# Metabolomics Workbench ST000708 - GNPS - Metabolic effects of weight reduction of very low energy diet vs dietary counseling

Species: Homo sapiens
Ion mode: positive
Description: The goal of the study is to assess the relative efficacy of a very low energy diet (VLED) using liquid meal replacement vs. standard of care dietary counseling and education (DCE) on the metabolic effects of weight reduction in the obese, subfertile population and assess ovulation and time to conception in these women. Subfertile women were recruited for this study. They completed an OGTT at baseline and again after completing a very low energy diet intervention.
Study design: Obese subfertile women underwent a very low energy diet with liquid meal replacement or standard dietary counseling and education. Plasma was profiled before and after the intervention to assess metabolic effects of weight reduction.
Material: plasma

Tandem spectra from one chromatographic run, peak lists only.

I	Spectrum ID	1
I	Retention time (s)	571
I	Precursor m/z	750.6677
m/z | Rel. Int.
88.1123 | 4
451.3712 | 2
451.3856 | 3
477.3920 | 17
479.4109 | 10
493.4244 | 3
495.4369 | 2
505.4199 | 3
521.4553 | 3
549.4879 | 53
563.5091 | 3
577.5189 | 4
591.5407 | 3
715.6450 | 2
750.6607 | 100
$$$$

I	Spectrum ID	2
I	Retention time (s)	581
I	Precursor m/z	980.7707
m/z | Rel. Int.
281.0499 | 4
291.2368 | 9
341.0215 | 3
429.0889 | 4
503.1088 | 5
655.4968 | 15
822.6566 | 5
822.6840 | 3
898.6840 | 4
920.5756 | 3
963.7305 | 100
$$$$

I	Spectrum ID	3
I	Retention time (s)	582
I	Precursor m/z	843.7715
m/z | Rel. Int.
261.2205 | 6
262.2253 | 4
543.4409 | 7
544.4421 | 13
545.4543 | 45
546.4583 | 83
547.4716 | 46
548.4756 | 83
549.4836 | 15
571.4686 | 49
572.4748 | 100
573.4877 | 3
574.4948 | 11
597.4807 | 10
598.4904 | 26
599.5024 | 16
600.5060 | 48
602.5226 | 5
808.6853 | 15
826.6970 | 81
$$$$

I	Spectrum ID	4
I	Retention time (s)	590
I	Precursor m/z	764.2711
m/z | Rel. Int.
102.1274 | 10
184.0718 | 8
491.3887 | 15
491.4149 | 15
491.4434 | 4
493.4276 | 7
523.4694 | 6
575.5085 | 12
579.5372 | 100
579.5723 | 16
623.5092 | 4
729.7375 | 5
745.6041 | 14
$$$$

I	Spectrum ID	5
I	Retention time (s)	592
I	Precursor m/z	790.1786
m/z | Rel. Int.
184.0733 | 7
205.1568 | 7
313.2757 | 4
495.4544 | 3
517.3986 | 3
517.4252 | 10
523.4451 | 5
545.4601 | 5
549.4630 | 4
549.4885 | 4
551.5028 | 100
577.5075 | 7
$$$$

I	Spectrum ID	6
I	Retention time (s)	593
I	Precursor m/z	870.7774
m/z | Rel. Int.
261.2217 | 3
547.4653 | 9
548.4741 | 18
549.4760 | 20
551.4963 | 4
571.4688 | 20
572.4743 | 8
573.4873 | 100
574.4937 | 14
575.4999 | 45
576.5065 | 11
577.5093 | 13
595.4691 | 3
596.4738 | 10
597.4821 | 31
598.4929 | 7
599.5016 | 67
601.5128 | 8
625.5120 | 5
835.7165 | 10
853.7231 | 75
867.9710 | 3
$$$$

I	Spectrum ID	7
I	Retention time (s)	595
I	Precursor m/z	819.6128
m/z | Rel. Int.
263.2362 | 5
519.4407 | 19
520.4433 | 32
521.4558 | 69
522.4586 | 100
523.4705 | 7
524.4745 | 13
545.4558 | 40
546.4594 | 74
547.4710 | 43
548.4748 | 79
549.4872 | 4
550.4904 | 9
573.4872 | 35
574.4905 | 75
575.5024 | 27
576.5055 | 61
578.5192 | 4
601.5189 | 10
602.5229 | 30
784.6880 | 8
802.6987 | 37
817.1104 | 7
$$$$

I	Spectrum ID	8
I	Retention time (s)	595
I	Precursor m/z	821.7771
m/z | Rel. Int.
263.2344 | 3
519.4360 | 4
520.4468 | 13
521.4489 | 42
522.4579 | 83
523.4615 | 100
524.4661 | 79
525.4791 | 12
526.4831 | 8
545.4575 | 7
546.4573 | 34
547.4626 | 78
548.4709 | 89
549.4767 | 67
550.4835 | 70
551.4956 | 6
552.5054 | 4
573.4863 | 6
574.4886 | 23
575.4954 | 59
576.5011 | 73
577.5093 | 42
578.5159 | 48
602.5228 | 8
603.5248 | 17
604.5304 | 20
786.7006 | 6
804.7042 | 45
819.1068 | 5
$$$$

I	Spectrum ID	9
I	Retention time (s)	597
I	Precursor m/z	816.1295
m/z | Rel. Int.
184.0728 | 100
205.1599 | 25
551.4955 | 33
575.5107 | 33
577.5135 | 50
599.5104 | 9
785.6820 | 29
$$$$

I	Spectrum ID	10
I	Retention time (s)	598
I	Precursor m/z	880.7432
m/z | Rel. Int.
121.1017 | 3
135.1176 | 4
149.1326 | 7
161.1322 | 3
163.1486 | 4
175.1486 | 3
177.1640 | 5
181.0852 | 3
189.1632 | 3
197.0809 | 100
203.1798 | 4
217.1957 | 4
231.1010 | 4
237.1125 | 9
251.1287 | 4
263.1289 | 4
441.3001 | 3
535.3768 | 4
535.4736 | 4
603.4476 | 3
667.6171 | 5
671.5067 | 3
713.5475 | 4
781.6139 | 5
831.6700 | 3
845.6768 | 10
863.6913 | 93
$$$$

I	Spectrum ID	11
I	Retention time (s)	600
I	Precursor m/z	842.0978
m/z | Rel. Int.
88.1121 | 100
577.5259 | 51
$$$$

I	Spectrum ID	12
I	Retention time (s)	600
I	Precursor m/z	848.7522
m/z | Rel. Int.
547.4719 | 2
548.4761 | 6
549.4806 | 9
550.4872 | 10
551.4924 | 11
552.5003 | 2
553.4976 | 1
573.4825 | 3
574.4888 | 9
575.4933 | 14
576.5048 | 13
577.5081 | 13
578.5162 | 1
579.5206 | 1
601.5156 | 1
602.5198 | 3
603.5269 | 4
813.7140 | 1
831.7268 | 9
846.0573 | 1
848.7583 | 100
$$$$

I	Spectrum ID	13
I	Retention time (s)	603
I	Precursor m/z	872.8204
m/z | Rel. Int.
261.2207 | 5
262.2233 | 4
263.2352 | 4
549.4797 | 5
550.4869 | 7
551.4926 | 6
571.4705 | 3
572.4756 | 12
573.4850 | 44
574.4917 | 51
575.4974 | 100
576.5054 | 57
577.5085 | 63
597.4855 | 15
598.4910 | 49
599.4963 | 81
600.5071 | 17
601.5126 | 39
603.5225 | 5
627.5272 | 3
837.7219 | 16
855.7341 | 100
869.9751 | 6
$$$$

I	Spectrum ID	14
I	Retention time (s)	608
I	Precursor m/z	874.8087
m/z | Rel. Int.
573.4849 | 15
574.4894 | 48
575.4962 | 79
576.5050 | 93
577.5095 | 100
578.5222 | 9
579.5215 | 11
599.5016 | 13
600.5048 | 47
601.5101 | 67
602.5217 | 45
603.5240 | 57
839.7427 | 7
857.7497 | 66
871.9857 | 4
$$$$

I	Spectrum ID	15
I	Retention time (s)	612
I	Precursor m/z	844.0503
m/z | Rel. Int.
577.5292 | 100
587.5153 | 34
589.5252 | 67
589.6024 | 51
601.5029 | 17
601.5288 | 34
829.7697 | 80
$$$$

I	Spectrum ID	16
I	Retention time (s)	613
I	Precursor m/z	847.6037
m/z | Rel. Int.
261.2215 | 5
313.2737 | 5
523.4689 | 3
524.4758 | 5
547.4733 | 16
548.4764 | 27
549.4879 | 43
550.4911 | 68
551.5038 | 24
552.5068 | 42
573.4886 | 61
574.4911 | 100
575.5027 | 32
576.5061 | 60
577.5192 | 6
578.5227 | 11
601.5197 | 10
602.5234 | 25
812.7195 | 11
830.7316 | 33
845.0524 | 5
$$$$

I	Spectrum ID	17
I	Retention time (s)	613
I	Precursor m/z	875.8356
m/z | Rel. Int.
263.2344 | 4
550.4923 | 3
573.4871 | 5
574.4895 | 19
575.4989 | 48
576.5043 | 87
577.5101 | 100
578.5143 | 92
579.5254 | 22
580.5280 | 17
599.5012 | 8
600.5074 | 39
601.5101 | 82
602.5150 | 84
603.5250 | 18
604.5312 | 19
840.7410 | 12
858.7534 | 88
872.9771 | 6
$$$$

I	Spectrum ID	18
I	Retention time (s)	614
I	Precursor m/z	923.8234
m/z | Rel. Int.
203.1799 | 4
269.2262 | 4
287.2353 | 5
288.2425 | 3
295.2415 | 4
311.2414 | 6
313.2591 | 12
314.2660 | 6
337.2756 | 4
339.2888 | 8
340.2917 | 6
549.4865 | 7
550.4885 | 11
575.5045 | 64
576.5074 | 100
577.5181 | 50
578.5226 | 76
599.5111 | 4
600.5063 | 6
601.5209 | 40
602.5237 | 69
603.5331 | 15
604.5394 | 30
622.4901 | 3
623.5037 | 25
624.5076 | 51
625.5178 | 16
626.5242 | 35
649.5206 | 22
650.5228 | 56
651.5364 | 6
652.5429 | 13
888.7508 | 7
906.7639 | 91
920.8434 | 11
$$$$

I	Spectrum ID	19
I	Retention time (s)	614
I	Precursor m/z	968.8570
m/z | Rel. Int.
88.1126 | 13
573.4891 | 1
575.5066 | 1
577.5175 | 1
599.5041 | 2
968.8595 | 100
$$$$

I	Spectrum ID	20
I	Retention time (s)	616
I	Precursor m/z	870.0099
m/z | Rel. Int.
88.1131 | 51
236.2344 | 12
264.2733 | 21
265.2757 | 17
524.4811 | 22
525.4819 | 15
552.4941 | 58
552.5134 | 32
553.5029 | 50
573.4764 | 23
574.4875 | 23
579.5494 | 23
589.5086 | 33
591.5425 | 20
591.5872 | 20
599.4945 | 100
599.5238 | 33
613.6110 | 16
851.7581 | 66
855.7502 | 29
855.7769 | 38
866.9651 | 48
$$$$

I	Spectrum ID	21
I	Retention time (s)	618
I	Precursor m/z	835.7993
m/z | Rel. Int.
313.2748 | 7
314.2781 | 4
339.2885 | 5
535.4695 | 24
536.4729 | 42
537.4851 | 37
538.4889 | 65
547.4686 | 4
548.4736 | 8
549.4868 | 13
550.4898 | 30
551.5023 | 5
552.5098 | 8
561.4860 | 49
562.4908 | 100
563.5021 | 15
564.5057 | 34
575.5013 | 24
576.5049 | 57
577.5168 | 43
578.5206 | 95
589.5211 | 5
590.5242 | 13
818.7321 | 5
$$$$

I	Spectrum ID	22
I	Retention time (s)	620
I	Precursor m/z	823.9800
m/z | Rel. Int.
239.2355 | 3
522.4590 | 5
523.4700 | 48
524.4733 | 66
549.4848 | 68
550.4885 | 100
551.4998 | 32
552.5043 | 53
577.5164 | 38
578.5198 | 65
806.7290 | 7
821.1292 | 4
$$$$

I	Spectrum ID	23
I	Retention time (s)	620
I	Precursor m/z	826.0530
m/z | Rel. Int.
523.4658 | 9
524.4714 | 33
525.4791 | 45
526.4802 | 32
549.4835 | 11
550.4888 | 52
551.4940 | 100
552.4982 | 93
553.5071 | 29
554.5121 | 23
577.5156 | 4
578.5164 | 19
579.5220 | 42
580.5274 | 38
$$$$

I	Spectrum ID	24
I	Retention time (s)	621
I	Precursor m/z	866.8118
m/z | Rel. Int.
88.1135 | 21
524.4698 | 6
524.4908 | 1
550.4818 | 1
550.5115 | 1
551.5048 | 12
565.5235 | 5
566.5189 | 4
567.4992 | 3
575.4952 | 7
590.5090 | 3
621.5507 | 6
806.7331 | 5
863.9518 | 1
866.8108 | 100
$$$$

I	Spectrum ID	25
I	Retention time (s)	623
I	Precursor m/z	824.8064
m/z | Rel. Int.
523.4705 | 10
524.4733 | 28
525.4766 | 26
549.4858 | 18
550.4888 | 54
551.4977 | 100
552.5041 | 21
553.5082 | 24
577.5165 | 6
578.5197 | 19
579.5211 | 26
$$$$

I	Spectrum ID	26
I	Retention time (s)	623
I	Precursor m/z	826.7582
m/z | Rel. Int.
184.0690 | 2
524.4540 | 1
524.4769 | 4
525.4780 | 4
526.4836 | 6
527.4781 | 2
527.4963 | 3
549.4668 | 3
550.4835 | 2
550.5012 | 2
551.4915 | 17
552.5045 | 42
553.5043 | 39
554.5110 | 6
555.5164 | 2
578.5017 | 2
579.5452 | 4
580.5370 | 4
581.5332 | 2
809.7614 | 2
824.1494 | 1
826.7699 | 100
$$$$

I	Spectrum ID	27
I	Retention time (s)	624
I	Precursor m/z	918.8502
m/z | Rel. Int.
88.1130 | 9
612.8806 | 9
613.8917 | 100
614.8953 | 73
615.9016 | 5
918.8470 | 56
$$$$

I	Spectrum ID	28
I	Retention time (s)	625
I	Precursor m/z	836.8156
m/z | Rel. Int.
523.4727 | 3
537.4872 | 81
549.4877 | 25
551.5034 | 28
563.5028 | 100
565.5192 | 16
577.5186 | 66
591.5343 | 13
819.7426 | 4
$$$$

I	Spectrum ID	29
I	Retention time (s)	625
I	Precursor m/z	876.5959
m/z | Rel. Int.
263.2361 | 4
264.2397 | 4
265.2499 | 4
575.5020 | 37
576.5052 | 83
577.5105 | 100
578.5203 | 79
579.5235 | 77
601.5184 | 33
602.5211 | 88
603.5248 | 98
604.5369 | 10
605.5395 | 12
841.7541 | 7
859.7654 | 40
873.9927 | 6
$$$$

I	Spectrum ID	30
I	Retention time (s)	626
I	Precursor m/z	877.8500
m/z | Rel. Int.
575.5005 | 10
576.5060 | 37
577.5115 | 82
578.5176 | 100
579.5245 | 59
580.5275 | 46
601.5184 | 7
602.5221 | 36
603.5261 | 77
604.5306 | 84
605.5415 | 6
606.5442 | 6
842.7565 | 5
860.7688 | 27
874.9875 | 5
$$$$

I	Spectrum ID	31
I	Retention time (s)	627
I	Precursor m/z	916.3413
m/z | Rel. Int.
610.8707 | 6
611.8787 | 53
612.8849 | 47
613.8898 | 19
614.8945 | 2
916.3386 | 100
$$$$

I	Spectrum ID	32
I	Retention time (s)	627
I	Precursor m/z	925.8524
m/z | Rel. Int.
295.2411 | 3
313.2567 | 9
314.2560 | 6
339.2902 | 3
577.5185 | 63
578.5225 | 100
603.5349 | 10
604.5358 | 18
606.5541 | 4
623.5065 | 3
624.5043 | 7
625.5179 | 12
626.5237 | 24
628.5363 | 5
651.5350 | 13
652.5378 | 31
908.7783 | 33
922.8501 | 4
$$$$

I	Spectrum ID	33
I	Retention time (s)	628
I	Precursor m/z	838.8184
m/z | Rel. Int.
523.4740 | 8
537.4821 | 20
538.4908 | 50
539.4932 | 46
549.4893 | 3
550.4883 | 13
551.4960 | 25
552.5058 | 22
553.5088 | 24
563.5026 | 23
564.5058 | 79
565.5099 | 100
566.5220 | 7
567.5261 | 9
577.5186 | 10
578.5213 | 39
579.5253 | 49
592.5399 | 5
593.5479 | 10
821.7563 | 4
$$$$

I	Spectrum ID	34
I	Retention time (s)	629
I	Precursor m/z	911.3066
m/z | Rel. Int.
265.2594 | 1
551.4910 | 2
553.4788 | 1
563.4753 | 1
563.5127 | 2
564.5060 | 1
575.5009 | 6
577.5158 | 10
579.5321 | 2
589.5067 | 2
599.5067 | 9
601.5170 | 13
603.5350 | 12
605.5477 | 4
605.8439 | 3
606.8413 | 13
607.8509 | 15
608.8658 | 18
609.8585 | 12
610.8687 | 9
611.8701 | 7
612.8841 | 8
613.8840 | 3
627.5292 | 9
627.5652 | 2
628.5114 | 1
629.5366 | 2
654.5411 | 2
829.7251 | 2
865.7639 | 1
883.7646 | 2
883.7878 | 7
900.7847 | 4
900.8236 | 4
908.4344 | 1
911.3074 | 100
$$$$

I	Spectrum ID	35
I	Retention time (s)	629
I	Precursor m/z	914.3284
m/z | Rel. Int.
589.5166 | 1
591.5267 | 1
591.5516 | 1
592.5362 | 3
593.5436 | 1
601.5087 | 1
608.8646 | 3
609.8669 | 23
610.8748 | 25
610.9312 | 1
611.8751 | 20
612.8830 | 11
613.8875 | 4
614.8937 | 1
615.5341 | 4
617.5491 | 4
626.5300 | 1
627.5344 | 2
629.5515 | 1
629.5634 | 1
895.8702 | 3
896.7837 | 1
897.7612 | 1
897.7884 | 1
911.4067 | 1
914.3257 | 100
$$$$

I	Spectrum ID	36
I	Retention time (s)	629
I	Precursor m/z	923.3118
m/z | Rel. Int.
88.1132 | 2
577.5165 | 1
578.5348 | 2
579.5304 | 1
605.5513 | 1
623.4967 | 1
923.3105 | 100
$$$$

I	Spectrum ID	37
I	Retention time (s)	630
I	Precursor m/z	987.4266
m/z | Rel. Int.
88.1136 | 10
102.1286 | 9
103.1284 | 1
116.1432 | 2
829.7246 | 3
829.7597 | 5
881.7640 | 3
905.7477 | 40
905.7946 | 2
905.8243 | 3
970.6474 | 1
987.4280 | 100
$$$$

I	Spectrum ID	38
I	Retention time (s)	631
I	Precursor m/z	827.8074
m/z | Rel. Int.
525.4812 | 5
526.4784 | 3
551.5043 | 13
552.5082 | 53
553.5101 | 100
554.5135 | 81
581.5437 | 4
582.5483 | 4
$$$$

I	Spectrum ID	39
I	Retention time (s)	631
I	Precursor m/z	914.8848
m/z | Rel. Int.
575.4982 | 3
577.5185 | 4
587.5084 | 8
589.5207 | 19
591.5334 | 18
599.5015 | 5
601.5210 | 74
603.5342 | 11
615.5376 | 100
617.5516 | 79
627.5328 | 29
629.5491 | 19
632.6340 | 11
634.6491 | 7
641.5565 | 13
643.5663 | 3
879.7797 | 7
896.8754 | 12
897.7866 | 47
911.9078 | 4
$$$$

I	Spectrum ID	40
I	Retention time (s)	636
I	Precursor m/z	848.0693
m/z | Rel. Int.
531.4096 | 6
547.4641 | 10
547.4877 | 6
547.5037 | 10
548.4809 | 43
548.5809 | 10
549.4615 | 17
549.4938 | 91
550.4766 | 11
550.5001 | 32
550.5222 | 10
551.4931 | 41
551.5073 | 6
551.5168 | 6
552.5070 | 7
565.5060 | 32
565.5240 | 12
573.4758 | 10
574.4598 | 10
574.4867 | 68
575.5007 | 100
575.5292 | 42
576.5089 | 77
577.5189 | 80
578.5129 | 20
591.5134 | 14
602.4962 | 14
602.5236 | 13
760.6029 | 15
830.6904 | 21
830.7229 | 4
830.8246 | 12
$$$$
